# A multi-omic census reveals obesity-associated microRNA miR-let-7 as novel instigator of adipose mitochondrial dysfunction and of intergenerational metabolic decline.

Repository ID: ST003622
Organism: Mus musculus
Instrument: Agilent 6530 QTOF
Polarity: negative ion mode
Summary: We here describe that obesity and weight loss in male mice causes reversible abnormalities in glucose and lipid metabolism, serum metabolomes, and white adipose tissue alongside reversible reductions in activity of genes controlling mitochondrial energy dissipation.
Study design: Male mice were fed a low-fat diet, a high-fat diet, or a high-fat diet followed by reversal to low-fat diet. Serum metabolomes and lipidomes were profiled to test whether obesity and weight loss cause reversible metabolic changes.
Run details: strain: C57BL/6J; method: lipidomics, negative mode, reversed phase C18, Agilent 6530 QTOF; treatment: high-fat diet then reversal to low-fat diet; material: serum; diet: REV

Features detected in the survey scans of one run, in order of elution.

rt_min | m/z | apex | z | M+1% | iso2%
2.44 | 422.136 | 1.8e3 | - | - | -
2.44 | 594.350 | 1.6e3 | - | - | -
2.44 | 393.177 | 1.3e3 | - | - | -
2.44 | 881.611 | 1.3e3 | 1 | 58 | -
2.44 | 806.626 | 1.2e3 | - | - | -
2.44 | 358.999 | 1.1e3 | - | - | -
2.45 | 1174.219 | 3.0e3 | 1 | 45 | -
2.45 | 433.199 | 2.9e3 | - | - | -
2.45 | 395.239 | 2.4e3 | - | - | -
2.45 | 639.402 | 2.4e3 | - | - | -
2.45 | 477.238 | 1.9e3 | - | - | -
2.45 | 969.632 | 1.7e3 | 1 | 56 | -
2.45 | 823.510 | 1.5e3 | 1 | 47 | -
2.45 | 595.342 | 1.3e3 | - | - | -
2.46 | 550.284 | 2.8e3 | 1 | 46 | -
2.46 | 739.219 | 2.1e3 | - | - | -
2.46 | 447.230 | 2.0e3 | - | - | -
2.46 | 553.201 | 1.5e3 | - | - | -
2.46 | 852.424 | 1.5e3 | - | - | -
2.46 | 515.200 | 1.4e3 | - | - | -
2.46 | 430.160 | 1.3e3 | - | - | -
2.46 | 745.234 | 1.1e3 | - | - | -
2.46 | 420.201 | 1.1e3 | - | - | -
2.46 | 577.317 | 2.5e3 | - | - | -
2.46 | 468.308 | 2.1e3 | - | - | -
2.46 | 397.228 | 1.9e3 | - | - | -
2.46 | 390.196 | 1.6e3 | - | - | -
2.46 | 821.220 | 1.5e3 | 1 | 57 | -
2.46 | 485.209 | 1.3e3 | - | - | -
2.46 | 435.194 | 1.3e3 | - | - | -
2.47 | 391.258 | 2.7e3 | 1 | 25 | 32
2.47 | 283.038 | 1.3e3 | - | - | -
2.48 | 253.030 | 1.3e3 | - | - | -
2.48 | 640.405 | 1.2e3 | - | - | -
2.49 | 291.201 | 1.9e3 | - | - | -
2.49 | 601.280 | 1.5e3 | - | - | -
2.49 | 352.209 | 1.3e3 | - | - | -
2.50 | 155.002 | 1.9e3 | - | - | -
2.50 | 711.315 | 1.2e3 | - | - | -
2.51 | 655.420 | 3.0e3 | 1 | 51 | -
2.51 | 276.991 | 2.5e3 | - | - | -
2.51 | 475.205 | 1.4e3 | - | - | -
2.51 | 221.011 | 1.2e3 | - | - | -
2.51 | 283.033 | 1.4e3 | - | - | -
2.52 | 401.133 | 1.4e3 | - | - | -
2.52 | 358.996 | 1.3e3 | - | - | -
2.52 | 234.978 | 1.2e3 | - | - | -
2.53 | 146.971 | 1.2e3 | - | - | -
2.54 | 309.178 | 3.1e3 | - | - | -
2.54 | 233.026 | 1.3e3 | - | - | -
2.54 | 216.933 | 1.2e3 | - | - | -
2.58 | 253.033 | 1.4e3 | - | - | -
2.59 | 422.144 | 1.7e3 | - | - | -
2.59 | 417.313 | 1.1e3 | - | - | -
2.59 | 541.319 | 1.1e3 | - | - | -
2.60 | 291.008 | 1.8e3 | - | - | -
2.61 | 703.002 | 1.2e3 | - | - | -
2.62 | 475.211 | 1.7e3 | - | - | -
2.62 | 549.322 | 1.7e3 | - | - | -
2.62 | 233.029 | 1.5e3 | - | - | -
2.62 | 217.164 | 1.1e3 | - | - | -
2.63 | 113.071 | 2.7e3 | - | - | -
2.64 | 130.945 | 1.2e3 | - | - | -
2.64 | 221.016 | 1.1e3 | - | - | -
2.65 | 423.148 | 1.8e3 | - | - | -
2.65 | 405.223 | 1.1e3 | - | - | -
2.65 | 323.220 | 2.7e3 | - | - | -
2.65 | 277.207 | 2.2e3 | - | - | -
2.65 | 627.017 | 2.1e3 | - | - | -
2.65 | 337.223 | 2.0e3 | - | - | -
2.65 | 291.201 | 1.5e3 | - | - | -
2.65 | 373.011 | 1.4e3 | - | - | -
2.65 | 266.152 | 1.2e3 | - | - | -
2.66 | 216.935 | 1.5e3 | - | - | -
2.66 | 500.174 | 1.3e3 | - | - | -
2.66 | 234.976 | 1.2e3 | - | - | -
2.67 | 448.175 | 1.4e3 | - | - | -
2.68 | 325.188 | 1.5e3 | - | - | -
2.68 | 216.938 | 1.2e3 | - | - | -
2.68 | 561.324 | 1.1e3 | - | - | -
2.69 | 158.938 | 1.4e3 | - | - | -
2.69 | 218.931 | 1.2e3 | - | - | -
2.69 | 431.184 | 1.2e3 | - | - | -
2.70 | 397.225 | 2.0e3 | - | - | -
2.70 | 671.265 | 2.0e3 | 1 | 35 | 49
2.70 | 551.031 | 2.0e3 | - | - | -
2.70 | 121.032 | 1.9e3 | - | - | -
2.70 | 221.013 | 1.5e3 | - | - | -
2.70 | 709.020 | 1.4e3 | - | - | -
2.70 | 633.034 | 1.2e3 | - | - | -
2.71 | 381.231 | 1.7e3 | - | - | -
2.72 | 734.501 | 2.1e3 | 1 | 55 | -
2.72 | 311.169 | 1.8e3 | - | - | -
2.72 | 282.252 | 1.5e3 | - | - | -
2.72 | 197.051 | 1.4e3 | - | - | -
2.73 | 423.154 | 1.6e3 | - | - | -
2.74 | 283.263 | 2.6e3 | - | - | -
2.74 | 441.252 | 1.5e3 | 1 | 35 | -
2.75 | 269.244 | 1.7e3 | - | - | -
2.75 | 422.142 | 1.6e3 | - | - | -
